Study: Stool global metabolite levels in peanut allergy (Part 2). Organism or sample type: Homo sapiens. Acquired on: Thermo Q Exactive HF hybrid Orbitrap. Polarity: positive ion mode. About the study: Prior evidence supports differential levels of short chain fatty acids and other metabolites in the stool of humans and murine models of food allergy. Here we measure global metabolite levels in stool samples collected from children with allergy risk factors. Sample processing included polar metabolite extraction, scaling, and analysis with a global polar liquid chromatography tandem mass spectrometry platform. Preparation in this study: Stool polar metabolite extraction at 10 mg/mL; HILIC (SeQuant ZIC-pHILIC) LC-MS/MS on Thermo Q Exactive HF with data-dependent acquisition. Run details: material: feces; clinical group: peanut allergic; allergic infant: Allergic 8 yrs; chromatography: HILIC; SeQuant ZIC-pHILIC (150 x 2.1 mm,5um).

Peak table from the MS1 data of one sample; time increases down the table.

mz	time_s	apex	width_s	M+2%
346.2099	603	2.0e5	12	-
213.0972	603	1.9e5	10	-
146.1392	603	1.9e5	17	-
147.1529	603	1.9e5	18	-
203.1030	603	1.8e5	17	-
260.1231	603	1.7e5	20	-
343.1602	603	1.7e5	14	-
139.0184	605	3.0e5	12	-
146.5387	605	2.9e5	17	-
231.1438	605	2.6e5	21	-
219.0971	605	2.4e5	15	-
261.1430	605	2.4e5	19	-
206.1383	605	2.0e5	7	-
243.1463	605	2.0e5	21	-
270.1173	605	1.5e5	37	-
347.1429	606	3.7e5	9	-
173.0925	606	3.4e5	8	-
275.1249	606	3.3e5	15	-
124.0397	606	3.3e5	10	-
85.0290	606	3.1e5	18	-
163.1329	606	2.8e5	32	-
261.1456	606	2.7e5	19	-
197.0904	606	2.7e5	8	-
190.1445	606	2.6e5	8	-
346.2063	606	2.2e5	13	-
145.0501	606	2.1e5	14	-
257.0833	606	2.0e5	13	-
325.1587	606	1.7e5	15	-
262.1298	606	1.6e5	11	-
204.0572	606	1.3e5	14	-
384.1487	606	1.3e5	43	-
270.0981	606	1.3e5	5	-
199.1009	606	1.1e5	15	-
147.0224	608	6.9e5	13	-
345.1751	608	5.0e5	15	-
172.0671	608	4.3e5	15	-
274.1859	608	4.0e5	13	-
307.0983	608	3.1e5	28	-
248.1253	608	2.9e5	14	-
128.0712	608	2.9e5	8	-
127.0393	608	2.5e5	7	-
331.1151	608	2.4e5	12	-
291.1563	608	2.1e5	8	-
325.1624	608	2.1e5	8	-
375.1738	608	2.0e5	25	-
292.1387	608	1.8e5	10	-
228.0986	608	1.6e5	7	-
261.1073	608	1.6e5	13	-
273.1458	608	1.5e5	12	-
204.0560	608	1.4e5	24	-
169.0275	608	1.4e5	8	-
188.0918	608	1.4e5	15	-
299.1339	608	1.3e5	16	-
236.1486	608	1.3e5	18	-
198.0762	608	1.2e5	22	-
132.0659	608	1.2e5	6	-
176.1338	608	1.2e5	10	-
270.1198	608	1.2e5	16	-
224.1119	609	3.7e5	27	-
236.1118	609	3.7e5	18	-
219.0986	609	3.3e5	10	-
263.1227	609	1.9e5	11	-
255.1328	609	1.9e5	49	-
86.0970	609	1.5e5	22	-
97.0291	609	1.3e5	14	-
156.0658	609	1.2e5	14	-
158.0816	609	1.2e5	34	-
263.1250	609	1.1e5	13	-
345.1784	611	4.2e5	18	-
158.0929	611	3.3e5	16	-
104.0518	611	3.1e5	7	-
331.1117	611	2.2e5	19	-
275.1221	611	2.2e5	22	-
202.0947	611	2.1e5	8	-
104.0899	611	2.1e5	8	-
244.1190	611	2.0e5	14	-
206.1395	611	2.0e5	8	-
282.1168	611	1.8e5	23	-
230.1033	611	1.6e5	7	-
224.0907	611	1.2e5	22	-
227.1019	611	1.2e5	16	-
284.1325	611	1.1e5	20	-
319.1493	612	3.7e5	16	-
161.0923	612	3.3e5	14	-
332.1909	612	3.2e5	13	-
332.1945	612	3.0e5	16	-
290.1248	612	2.2e5	22	-
282.1197	612	2.1e5	12	-
244.1167	612	2.1e5	15	-
171.1496	612	1.6e5	8	-
86.0970	612	1.4e5	29	-
112.0399	612	1.2e5	8	-
319.1529	613	3.0e5	22	-
146.0868	613	2.6e5	11	-
347.0968	613	1.6e5	25	-
307.1481	613	1.5e5	15	-
202.0956	613	1.3e5	12	-
194.1028	615	4.8e5	16	-
226.0697	615	3.7e5	15	-
130.0868	615	3.4e5	46	-
104.0523	615	3.1e5	8	-
308.1465	615	1.5e5	13	-
84.0450	615	1.3e5	18	-
205.0905	616	5.3e5	18	-
226.0677	616	3.4e5	9	-
104.0905	616	2.9e5	12	-
246.1824	616	2.3e5	15	-
290.1219	616	1.9e5	20	-
307.1516	616	1.5e5	15	-
198.0766	616	1.3e5	8	-
261.1095	616	1.2e5	11	-
130.0504	617	5.2e5	12	-
274.0932	617	4.8e5	19	-
281.1511	617	2.1e5	16	-
308.1433	617	1.6e5	13	-
199.1083	617	1.5e5	20	-
224.0928	617	1.3e5	32	-
204.1427	618	2.5e5	19	-
281.1480	618	1.8e5	18	-
147.0227	618	1.4e5	5	-
232.0828	618	1.3e5	21	-
270.1070	618	1.3e5	22	-
276.1178	619	6.3e5	8	-
256.0826	619	6.0e5	8	-
337.1384	619	3.2e5	15	-
214.0700	619	2.5e5	13	-
267.1325	619	2.3e5	20	-
148.0739	619	1.3e5	14	-
166.1080	619	1.2e5	15	-
258.2190	619	1.2e5	17	-
313.1717	619	1.1e5	15	-
141.0664	621	2.8e5	25	-
337.1352	621	2.7e5	15	-
267.1352	621	1.7e5	21	-
147.0769	621	1.1e5	10	-
195.0774	621	1.1e5	9	-
233.1142	622	3.0e5	9	-
244.0806	622	2.4e5	9	-
159.0769	622	1.4e5	31	-
205.0828	622	1.1e5	19	-
269.1117	622	1.1e5	18	-
276.1194	624	7.7e5	25	-
257.1121	624	4.6e5	19	-
332.1354	624	3.0e5	16	-
290.1330	624	2.7e5	32	-
157.0862	624	2.6e5	13	-
214.0718	624	2.3e5	19	-
204.0978	624	2.3e5	6	-
283.1415	624	1.3e5	19	-
169.0282	624	1.3e5	20	-
177.0871	624	1.2e5	21	-
318.1281	624	1.1e5	26	-
171.1132	625	4.1e5	41	-
178.1075	625	3.5e5	20	-
290.1359	625	3.0e5	23	-
201.0872	625	2.9e5	9	-
292.1010	625	1.8e5	16	-
258.0986	625	1.4e5	24	-
289.1410	625	1.2e5	17	-
301.1046	625	1.2e5	14	-
268.1013	625	1.1e5	15	-
132.0660	626	5.6e5	13	-
176.1339	626	4.1e5	14	-
332.1321	626	3.3e5	17	-
171.1497	626	1.7e5	32	-
311.1149	626	1.6e5	14	-
102.0557	626	1.6e5	18	-
200.0918	626	1.4e5	16	-
86.0972	626	1.2e5	29	-
287.1247	628	6.2e5	14	-
287.1227	628	5.9e5	13	-
257.1141	628	4.7e5	21	-
208.1185	628	2.5e5	16	-
332.0934	628	2.2e5	16	-
332.0969	628	2.2e5	13	-
201.0876	628	1.9e5	10	-
231.0967	628	1.8e5	29	-
207.0977	628	1.7e5	9	-
365.1838	628	1.5e5	13	-
190.1189	628	1.4e5	13	-
218.6247	628	1.3e5	7	-
199.1010	628	1.1e5	11	-
98.0607	630	1.9e5	18	-
204.0982	630	1.6e5	9	-
320.1435	630	1.5e5	26	-
189.0874	630	1.3e5	17	-
303.1533	630	1.2e5	24	-
216.0872	631	6.1e5	28	-
176.0510	631	3.0e5	18	-
244.1282	631	2.9e5	13	-
292.1041	631	1.7e5	22	-
365.1800	631	1.4e5	16	-
320.1468	631	1.3e5	20	-
210.0977	632	5.2e5	18	-
346.1956	632	4.4e5	18	-
213.0992	632	3.0e5	50	-
139.0184	632	2.9e5	32	-
244.1302	632	2.8e5	17	-
220.0817	632	2.5e5	15	-
342.1676	632	1.6e5	18	-
